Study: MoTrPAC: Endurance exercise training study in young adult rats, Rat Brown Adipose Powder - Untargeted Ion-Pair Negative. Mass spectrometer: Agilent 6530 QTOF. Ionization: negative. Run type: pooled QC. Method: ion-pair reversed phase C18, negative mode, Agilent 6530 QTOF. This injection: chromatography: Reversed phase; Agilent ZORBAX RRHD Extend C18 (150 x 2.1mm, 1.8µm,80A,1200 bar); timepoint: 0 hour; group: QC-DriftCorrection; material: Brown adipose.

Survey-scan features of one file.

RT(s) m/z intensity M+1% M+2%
342 449.974 1.4e4 24 -
342 595.938 1.3e4 34 -
343 440.107 8.3e4 19 5
343 129.020 1.8e4 - -
343 112.989 1.1e4 - -
344 134.048 8.2e4 8 -
344 326.111 5.8e4 14 4
344 511.029 4.0e4 25 6
344 266.090 3.2e4 15 -
344 439.044 2.4e4 21 -
344 493.018 2.3e4 22 -
344 586.099 1.8e4 41 -
344 533.187 1.1e4 - -
344 496.026 1.1e4 22 40
344 380.031 1.1e4 - -
350 158.940 1.2e4 18 -
352 59.015 2.1e4 - -
352 310.204 2.1e4 23 -
353 102.977 1.2e4 - -
356 245.044 8.3e4 7 2
356 316.036 1.2e4 13 9
356 147.031 1.1e4 - -
357 298.025 4.2e4 9 6
357 639.767 3.2e4 - -
357 191.021 2.3e4 9 -
357 541.790 2.1e4 - -
357 443.814 1.5e4 18 -
357 582.069 1.1e4 19 -
358 194.948 1.0e5 - -
358 96.971 7.2e4 - -
358 176.937 4.1e4 - -
358 292.924 3.7e4 - -
358 78.961 2.5e4 - -
359 412.883 2.1e4 - -
359 390.901 2.1e4 - -
359 526.825 1.8e4 - -
359 624.802 1.5e4 - -
360 314.906 2.6e4 - -
360 630.818 1.4e4 - -
360 216.929 1.1e4 - -
361 532.841 1.4e4 - -
362 744.760 1.4e4 - -
363 134.895 1.7e5 - -
363 136.892 6.1e4 - -
364 135.895 1.8e4 - -
367 399.948 1.3e4 33 66
372 955.972 2.1e4 - -
376 779.082 5.3e4 18 7
377 519.053 5.1e5 14 5
377 259.023 1.5e5 8 2
377 801.064 6.3e4 23 8
377 1061.093 4.3e4 35 10
377 541.034 3.7e4 15 6
377 356.999 2.2e4 7 -
377 96.970 1.3e4 - -
377 817.031 1.1e4 17 10
378 639.011 1.5e4 20 -
378 1083.075 1.3e4 28 12
378 823.046 1.2e4 27 8
383 1010.027 1.6e4 25 5
386 307.035 1.4e4 - -
387 371.036 2.3e4 13 -
387 201.038 1.6e4 11 -
388 89.025 2.0e4 - -
390 287.052 1.1e4 14 -
395 289.033 1.7e4 - -
396 519.052 9.4e4 14 6
396 525.073 2.8e4 12 -
396 378.981 1.5e4 9 -
396 549.063 1.4e4 20 -
396 356.998 1.3e4 - -
396 341.025 1.2e4 - -
397 259.023 1.1e5 7 -
397 541.034 2.8e4 17 -
397 358.948 2.3e4 22 8
398 96.970 2.5e4 - -
398 265.042 1.8e4 - -
399 203.083 5.5e4 13 23
399 485.094 1.9e4 23 27
399 249.055 1.6e4 - -
399 509.084 1.5e4 15 -
399 285.086 1.4e4 14 22
399 361.072 1.3e4 22 32
400 980.016 8.8e4 23 5
400 116.929 1.9e4 14 -
400 217.003 1.9e4 - -
400 955.972 1.7e4 23 -
403 453.019 2.3e4 - -
404 431.036 1.1e5 11 5
404 462.978 1.8e4 11 -
404 253.010 1.3e4 8 -
405 625.032 2.6e4 15 9
405 797.045 2.0e4 20 -
405 558.999 1.5e4 14 -
405 991.041 1.4e4 22 -
405 286.948 1.1e4 - -
406 343.021 1.1e6 7 3
406 171.007 5.1e5 4 1
406 537.016 1.3e5 11 5
406 365.003 9.5e4 8 4
406 709.029 7.9e4 14 6
406 78.960 7.0e4 - -
406 515.034 4.2e4 - -
406 903.026 3.4e4 21 9
406 270.932 2.2e4 15 -
406 731.011 2.2e4 15 7
406 472.063 2.0e4 17 -
406 897.008 1.9e4 20 10
406 552.983 1.9e4 12 8
406 1091.004 1.8e4 55 25
406 440.989 1.6e4 11 -
406 724.997 1.5e4 16 -
406 398.940 1.4e4 12 -
406 1097.020 1.2e4 25 14
406 1069.022 1.2e4 - -
406 570.954 1.2e4 16 46
406 634.992 1.1e4 - -
406 742.967 1.1e4 24 -
406 1075.038 1.1e4 26 12
409 330.974 1.9e4 13 42
409 485.015 1.4e4 - -
410 297.036 5.1e4 8 -
410 103.041 3.0e4 - -
410 417.048 1.5e4 - -
410 367.055 1.3e4 - -
410 229.070 1.3e4 - -
410 263.007 1.2e4 - -
410 423.065 1.1e4 - -
411 300.046 1.4e4 14 -
414 965.055 1.5e4 - -
419 288.120 1.6e4 - -
420 171.007 1.8e4 - -
425 130.945 1.3e4 - -
425 61.989 1.1e4 - -
426 116.929 1.8e4 - -
427 141.017 1.5e4 - -
427 299.006 1.5e4 - -
427 422.999 1.1e4 21 -
428 146.966 1.6e4 - -
428 381.009 1.2e4 18 -
431 834.115 2.9e4 27 11
433 662.103 1.3e6 25 6
433 540.055 7.3e5 19 4
433 993.657 2.4e5 81 -
433 662.604 7.0e4 - -
433 932.633 2.1e4 67 -
433 601.078 2.1e4 53 -
435 760.077 7.3e4 27 -
435 762.029 2.0e4 41 16
436 744.104 4.8e4 34 -
436 684.083 3.9e4 28 6
436 1004.648 2.8e4 89 -
436 725.097 2.1e4 32 10
436 562.036 1.9e4 21 -
436 612.069 1.6e4 - -
437 644.038 1.4e4 24 9
438 747.080 1.2e4 35 9
440 146.967 3.1e4 - -
440 985.153 1.6e4 32 14
441 61.990 1.7e4 - -
442 322.045 4.2e4 11 5
452 87.010 1.1e4 - -
453 350.110 1.9e4 19 -
453 229.013 1.6e4 - -
457 116.929 1.7e4 - -
461 130.945 2.2e4 15 -
461 214.182 1.7e4 - -
462 141.018 2.4e4 7 -
462 59.015 1.1e4 - -
463 299.007 2.1e4 - -
463 381.010 1.8e4 15 -
463 234.977 1.8e4 - -
463 423.000 1.6e4 12 -
464 303.034 1.1e4 - -
465 217.004 4.0e4 10 -
474 493.027 4.2e4 16 9
474 515.009 1.1e4 20 9
475 323.029 4.3e5 11 2
475 647.065 2.6e5 20 6
475 408.006 6.2e4 11 -
475 669.047 3.7e4 23 -
475 345.011 3.6e4 13 -
475 971.100 3.4e4 33 10
475 993.081 2.2e4 34 12
475 420.999 1.4e4 20 -
475 422.954 1.4e4 - -
475 405.032 1.3e4 20 -
478 982.991 1.8e4 - -
481 671.029 3.4e4 25 -
481 686.039 2.2e4 22 -
482 347.016 2.5e5 13 3
482 695.038 8.2e4 27 8
482 1058.071 3.0e4 40 14
482 348.062 2.7e4 - -
482 1080.051 1.6e4 43 19
482 431.987 1.6e4 17 -
482 410.007 1.1e4 18 -
483 362.026 1.9e5 15 3
483 710.048 1.4e5 25 7
483 725.058 6.7e4 25 7
483 1073.080 3.2e4 41 13
483 732.029 2.0e4 30 9
483 1095.060 1.7e4 46 14
483 446.997 1.7e4 - -
483 747.038 1.5e4 30 12
483 1088.089 1.3e4 39 10
485 982.922 9.0e4 21 4
485 979.947 5.0e4 20 5
489 982.991 2.2e4 - -
494 146.966 1.7e4 - -
502 61.989 2.5e4 - -
507 335.065 1.1e4 16 -
512 431.034 8.1e4 15 4
512 428.059 6.0e4 17 4
513 693.120 1.9e6 25 6
513 346.056 1.8e6 13 2
513 1040.184 6.8e5 41 12
513 565.167 1.5e5 25 6
513 1062.164 1.2e5 39 13
513 715.101 9.9e4 25 8
513 409.051 6.4e4 15 4
513 218.104 5.1e4 11 -
513 708.138 1.8e4 - -
513 587.149 1.4e4 32 -
513 1078.135 1.4e4 45 17
514 445.982 8.6e4 23 7
514 281.099 2.4e4 13 -
514 437.214 2.3e4 22 -
514 318.029 2.0e4 - -
514 444.030 1.8e4 15 -
514 303.081 1.1e4 15 -
515 1084.146 2.5e4 41 15
517 800.079 1.4e4 28 -
519 309.113 5.7e4 15 6
537 146.966 1.8e4 - -
543 959.040 1.2e4 40 -
544 614.147 4.6e4 - -
545 611.038 1.5e6 27 13
545 633.016 1.3e5 26 15
545 648.980 1.4e4 - -
550 257.028 1.3e4 - -
551 822.181 2.4e4 34 -
554 632.101 5.8e5 17 4
554 843.137 4.4e5 22 6
554 421.065 4.2e5 12 3
554 1054.172 2.7e5 29 8
554 501.031 9.8e4 11 3
554 289.995 8.1e4 6 2
554 948.655 5.6e4 23 4
554 1159.691 5.3e4 35 7
554 1054.674 3.6e4 17 -
554 1160.191 3.5e4 20 5
554 614.090 3.3e4 17 6
554 949.156 3.0e4 17 -
554 825.126 2.8e4 27 8
554 712.066 2.6e4 18 4
554 176.936 1.8e4 - -
554 403.054 1.4e4 12 -
555 210.029 1.1e5 5 2
555 78.960 8.2e4 - -
555 96.970 2.8e4 - -
555 1065.163 2.0e4 32 6
555 1170.681 1.8e4 37 8
555 959.645 1.6e4 60 -
555 192.018 1.4e4 7 -
555 1171.182 1.2e4 25 -
555 1036.162 1.2e4 30 11
556 865.118 6.6e4 24 7
556 1076.153 6.5e4 27 10
556 1065.664 1.1e4 22 -
557 654.082 4.5e4 16 5
557 443.046 1.9e4 13 -
557 557.092 1.2e4 26 -
558 1098.135 1.6e4 30 10
558 887.099 1.1e4 28 11
560 613.140 1.9e5 24 6
560 824.176 1.4e4 - -
560 1035.212 1.3e4 - -
561 604.070 6.9e4 22 -
561 815.105 1.2e4 28 -
562 798.065 1.6e4 28 14
563 565.048 3.6e5 17 5
563 587.030 1.9e4 21 7
564 1194.110 1.9e4 39 15
565 606.075 1.6e6 20 5
565 1172.129 4.9e4 41 14
565 839.092 2.7e4 29 10
566 628.057 8.6e4 19 6
567 713.034 1.3e4 24 10
568 535.037 2.6e4 21 7
573 588.075 6.0e4 20 6
573 982.991 5.3e4 20 4
573 980.016 2.8e4 20 -
573 146.966 1.7e4 - -
576 618.086 2.8e4 23 10
579 791.083 1.1e4 21 10
580 558.066 5.7e5 18 5
580 1117.137 5.0e4 40 15
580 643.043 4.4e4 19 5
580 1139.118 3.5e4 44 15
580 580.047 2.8e4 20 6
580 1161.101 1.5e4 39 17
580 665.024 1.5e4 17 -
581 665.066 1.9e4 22 11
582 590.091 1.3e4 22 -
584 442.018 1.3e4 14 -
588 742.069 1.4e5 27 7
588 357.090 9.4e4 11 6
588 620.022 1.4e4 28 8
588 862.020 1.1e4 33 -
589 840.037 6.6e4 26 13
589 455.057 2.8e4 16 -
589 938.005 2.3e4 34 -
589 959.986 1.3e4 32 -
589 358.092 1.2e4 - -
590 96.961 1.8e4 - -
591 882.036 2.9e4 27 17
592 762.087 1.1e5 26 11
592 784.068 5.1e4 28 14
592 194.928 1.3e4 - -
593 664.119 1.5e6 26 6
594 686.100 6.6e4 25 6
594 1004.113 1.2e4 35 11
595 1091.147 9.3e4 40 14
595 338.990 1.3e4 10 -
596 572.080 1.6e5 19 6
596 1113.128 3.3e4 40 12
596 542.070 2.5e4 18 5
596 999.109 2.0e4 32 11
596 766.019 1.3e4 23 -
597 426.023 3.2e5 14 3
597 853.052 7.6e4 29 7
597 511.000 3.5e4 12 4
597 875.034 2.8e4 26 8
597 448.004 2.0e4 12 -
605 662.157 1.1e5 27 15
605 684.139 1.6e4 27 19
613 942.248 1.2e4 41 24
626 303.083 3.3e4 14 4
626 285.073 1.4e4 16 -
626 325.065 1.3e4 12 -
632 146.966 1.8e4 - -
634 408.130 2.4e5 22 4
634 345.134 1.0e5 21 3
634 691.275 9.5e4 47 13
634 61.989 4.0e4 - -
634 445.059 3.6e4 38 -
634 430.112 2.9e4 24 5
634 427.137 1.4e4 21 -
634 713.257 1.3e4 44 10
636 612.948 1.2e4 15 -
637 443.126 1.1e4 23 -
639 601.009 7.1e4 17 6
639 622.991 2.1e4 20 6
639 1181.043 2.1e4 36 15
639 685.987 1.6e4 21 9
639 707.969 1.4e4 19 -
639 1159.061 1.3e4 42 15
639 1108.004 1.3e4 28 13
640 579.028 4.2e5 18 5
641 686.142 1.7e5 26 11
641 708.124 1.7e4 33 14
641 771.119 1.4e4 24 14
644 784.150 5.8e5 32 8
644 991.209 8.6e4 39 19
644 806.131 5.9e4 31 12
644 869.127 2.3e4 34 12
644 891.109 1.9e4 30 11
645 1013.191 1.9e4 44 23
648 482.962 1.1e4 15 -
653 766.067 1.4e4 23 -
654 744.084 7.0e4 27 7
654 728.153 1.4e4 37 11
656 527.971 6.6e4 - -
657 606.931 1.1e4 18 9
658 505.990 8.9e5 14 4
658 1012.984 2.5e5 25 9
658 1034.966 7.6e4 26 9
658 1050.931 3.2e4 27 13
658 603.957 2.2e4 13 -
659 652.047 1.1e4 25 -
661 1065.896 4.1e4 28 11
662 1056.947 1.8e4 34 13
662 558.900 1.6e4 21 6
663 980.015 3.0e4 22 -
663 621.899 1.2e4 16 -
665 612.948 1.5e4 18 6
669 146.966 1.1e4 - -
673 132.924 1.2e4 - -
674 61.989 6.3e5 - -
674 130.944 2.7e4 16 -
675 326.194 3.2e5 14 3
676 124.984 2.2e5 - -
678 1124.087 2.4e4 47 23
679 1071.176 4.5e5 41 20
679 1093.156 1.1e5 42 20
679 535.085 6.8e4 40 -
679 1082.168 1.8e4 84 -
679 1137.121 1.5e4 42 21
680 1115.139 3.8e4 40 19
